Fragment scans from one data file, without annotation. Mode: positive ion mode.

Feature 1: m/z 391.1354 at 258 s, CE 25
#Ion m/z|rel_int
61.0399|156
137.0600|999
149.0237|30
216.0329|38
257.0674|22
262.0383|39

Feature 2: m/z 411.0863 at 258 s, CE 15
#Ion m/z|rel_int
235.0539|342
411.0861|999

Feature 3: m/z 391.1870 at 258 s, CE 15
#Ion m/z|rel_int
137.0600|9
149.0237|5
391.1869|999

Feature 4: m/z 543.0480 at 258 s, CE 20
#Ion m/z|rel_int
137.0598|67
170.9967|91
189.0071|95
189.0870|81
218.9700|74
230.9637|125
232.9968|33
248.9741|200
250.9533|52
263.0227|34
265.0381|40
266.9845|42
268.9638|60
281.0335|111
289.0382|43
299.0439|21
307.0488|33
308.9742|60
309.0284|202
326.9848|179
327.0389|160
344.9953|182
349.0055|632
351.0392|31
363.0062|65
367.0160|734
369.0496|120
370.9743|100
385.0266|278
387.0601|248
388.9853|600
406.9958|641
425.0064|46
449.0062|36
467.0164|21
543.0482|999

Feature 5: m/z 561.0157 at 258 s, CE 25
#Ion m/z|rel_int
136.0613|28
136.0751|65
165.0541|69
182.0807|508
183.0841|31
299.9845|897
300.0380|93
300.9878|52
317.9951|999
318.0492|72
318.9984|59
401.1017|43
435.0534|63
481.0586|476
482.0618|64
515.0097|24

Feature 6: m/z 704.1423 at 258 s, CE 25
#Ion m/z|rel_int
136.0749|21
165.0538|60
182.0804|999
183.0838|47
213.1228|26
216.0317|24
262.0373|308

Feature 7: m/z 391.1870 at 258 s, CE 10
#Ion m/z|rel_int
137.0600|20
391.1868|999

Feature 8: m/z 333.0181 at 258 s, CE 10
#Ion m/z|rel_int
116.0708|31
158.9838|22
211.9988|38
272.9855|604
290.9961|999
291.9561|150
309.0067|270
309.9668|119
333.0183|586

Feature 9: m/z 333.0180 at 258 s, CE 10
#Ion m/z|rel_int
116.0706|31
158.9837|27
211.9989|42
272.9855|485
290.9960|999
291.9562|160
309.0065|431
309.9668|170
333.0182|574

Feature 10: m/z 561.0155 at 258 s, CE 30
#Ion m/z|rel_int
136.0613|21
136.0750|98
165.0540|97
182.0805|373
183.0840|21
299.9844|779
300.0378|66
300.9877|46
317.9950|999
318.0490|63
318.9982|63
401.1018|33
435.0532|41
481.0586|95

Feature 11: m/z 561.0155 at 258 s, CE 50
#Ion m/z|rel_int
91.0534|35
119.0484|66
123.0433|92
136.0749|415
147.0433|60
163.0060|22
165.0539|249
182.0804|61
192.0325|24
193.0165|97
194.0482|21
200.0226|26
211.0271|86
216.0320|27
218.0331|49
220.0274|52
221.0116|35
238.0381|217
239.0221|85
253.9788|78
254.9629|111
256.0487|80
256.9785|46
271.9895|305
272.9735|735
273.9769|32
274.9891|96
281.9738|136
290.0001|41
290.9841|172
292.9996|33
299.9844|999
300.9683|23
300.9875|64
317.9950|837
318.9981|54

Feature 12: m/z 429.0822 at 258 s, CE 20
#Ion m/z|rel_int
98.9849|53
137.0599|100
159.0078|36
187.0029|412
195.0080|518
205.0135|271
208.9537|72
213.0187|233
213.1236|77
214.9978|491
219.0296|59
233.0084|999
235.0395|66
238.9976|25
247.0240|102
251.0193|58
253.0504|53
253.9987|50
257.0086|89
271.0607|100
275.0190|483
281.0337|87
289.0386|86
293.0298|83
309.0284|98
327.0386|80
359.0291|181
370.0108|82
388.0212|24
429.0883|48

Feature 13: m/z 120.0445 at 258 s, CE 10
#Ion m/z|rel_int
92.0497|76
120.0444|999

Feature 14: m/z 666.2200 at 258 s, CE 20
#Ion m/z|rel_int
151.0618|999
160.0432|30
189.0700|32
229.0648|35
283.1039|105
323.1067|496
340.1336|32
367.0965|397
384.1232|195

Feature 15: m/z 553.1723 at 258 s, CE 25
#Ion m/z|rel_int
137.0459|22
151.0616|999
271.0752|56
283.1046|21
309.0219|87
327.0326|92
350.0858|32

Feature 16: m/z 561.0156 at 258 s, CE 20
#Ion m/z|rel_int
182.0800|175
299.9833|187
300.0373|25
317.9947|314
318.0489|28
435.0527|34
481.0584|999
482.0615|122
515.0096|40
561.0156|101

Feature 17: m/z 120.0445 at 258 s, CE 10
#Ion m/z|rel_int
92.0497|66
120.0445|999

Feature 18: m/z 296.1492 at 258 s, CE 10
#Ion m/z|rel_int
85.0282|9
237.0757|14
272.9743|15
296.1493|999

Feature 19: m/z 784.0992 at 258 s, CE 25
#Ion m/z|rel_int
165.0538|46
182.0804|999
183.0838|49
262.0373|302

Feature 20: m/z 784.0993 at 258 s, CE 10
#Ion m/z|rel_int
182.0804|178
262.0384|27
363.1546|35
443.1113|286
444.1146|29
523.0682|999
524.0711|109
624.1851|111
704.1417|27

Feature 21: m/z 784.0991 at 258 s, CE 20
#Ion m/z|rel_int
165.0538|27
182.0804|999
183.0838|47
262.0373|204
363.1546|20
443.1113|114

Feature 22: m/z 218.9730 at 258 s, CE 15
#Ion m/z|rel_int
56.9651|105
61.0400|574
127.0381|25
136.9205|221
154.9308|395
172.0953|146
172.9414|999
190.9517|658
195.9571|327
200.0901|92
213.9676|207

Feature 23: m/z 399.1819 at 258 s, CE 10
#Ion m/z|rel_int
117.0852|367
151.0616|999
223.0578|77
223.0998|124
255.1960|37
283.1039|872
338.9636|37
356.9740|36
381.1226|44
399.1811|332

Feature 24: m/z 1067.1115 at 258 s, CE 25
#Ion m/z|rel_int
204.0620|158
284.0189|999
285.0221|45
385.1362|40
465.0930|512
466.0958|53

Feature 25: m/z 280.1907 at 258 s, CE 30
#Ion m/z|rel_int
58.0641|999

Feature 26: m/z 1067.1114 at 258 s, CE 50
#Ion m/z|rel_int
136.0744|25
158.0564|39
165.0534|23
187.0353|210
204.0619|999
205.0653|47
238.0132|56
284.0188|427
285.0219|21

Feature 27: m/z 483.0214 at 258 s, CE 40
#Ion m/z|rel_int
139.0390|22
221.9901|102
240.0007|999
248.9745|21
254.0162|21
258.0113|747
264.0007|76
266.0163|82
272.0269|20
282.0113|245
283.0430|32
284.0272|66
291.9957|113
300.0215|29
309.0222|458
310.0062|164
327.0327|510
332.0267|37
437.9998|29

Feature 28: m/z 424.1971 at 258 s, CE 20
#Ion m/z|rel_int
248.1647|136
424.1970|999

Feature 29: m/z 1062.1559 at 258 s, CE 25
#Ion m/z|rel_int
165.0535|37
182.0800|999
183.0835|43
262.0369|158
363.1541|39
443.1109|257
444.1140|26
523.0677|86

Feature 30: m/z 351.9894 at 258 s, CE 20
#Ion m/z|rel_int
114.0665|42
134.9841|138
152.9947|71
176.0711|77
176.9925|35
177.9900|999
187.0043|30
195.0262|31
196.0005|501
211.9994|187
223.0207|60
231.0439|57
291.9564|158
309.9676|65
329.3239|67

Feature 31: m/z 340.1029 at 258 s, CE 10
#Ion m/z|rel_int
164.0706|96
340.1028|999

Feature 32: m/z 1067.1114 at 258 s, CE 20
#Ion m/z|rel_int
204.0619|43
284.0188|282
385.1360|31
465.0928|999
466.0959|105
545.0498|198
546.0530|22

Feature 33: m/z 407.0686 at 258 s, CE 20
#Ion m/z|rel_int
233.0699|999
251.0805|256
407.0688|921

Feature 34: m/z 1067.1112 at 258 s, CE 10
#Ion m/z|rel_int
182.0798|23
465.0929|85
545.0498|999
546.0529|85
726.1237|115
806.0814|94

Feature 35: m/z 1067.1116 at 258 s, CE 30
#Ion m/z|rel_int
204.0620|173
284.0189|999
285.0222|46
465.0931|65

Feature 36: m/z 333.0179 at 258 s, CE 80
#Ion m/z|rel_int
56.9649|999
58.9327|49
67.0543|23
70.0651|31
74.9754|27
79.0542|25
84.0809|106
91.0542|24
92.9621|73
95.0491|28
98.9868|102
116.9662|25
116.9973|210
135.0079|150
141.9825|84
148.9911|57
151.0068|99
165.9939|50
167.0017|247
169.0173|339
169.9771|23
184.0043|66
185.0123|221
187.0280|165

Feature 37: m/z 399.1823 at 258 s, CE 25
#Ion m/z|rel_int
114.0666|30
117.0854|328
151.0618|999
223.0583|102
223.1093|32
245.0149|20

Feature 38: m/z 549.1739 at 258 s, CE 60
#Ion m/z|rel_int
173.0434|999
176.0558|23
203.0791|43
267.0775|22

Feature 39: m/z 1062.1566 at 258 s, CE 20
#Ion m/z|rel_int
165.0534|28
182.0800|824
183.0833|36
262.0368|96
363.1541|104
443.1109|671
444.1141|71
523.0678|999
524.0712|107
624.1842|90
704.1399|25

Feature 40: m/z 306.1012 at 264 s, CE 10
#Ion m/z|rel_int
86.0965|30
114.0664|20
133.0611|254
173.1283|19
185.0812|29
186.0224|17
201.1238|43
203.1290|17
214.0174|29
226.0036|21
226.1442|837
229.1192|24
231.1240|42
243.0443|23
248.9746|18
260.8897|21
264.9992|17
265.0276|45
271.0388|30
271.0826|17
278.0359|23
283.0378|36
288.1449|19
288.9582|72
289.0493|112
306.1017|999

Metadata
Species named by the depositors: Homo sapiens
Title: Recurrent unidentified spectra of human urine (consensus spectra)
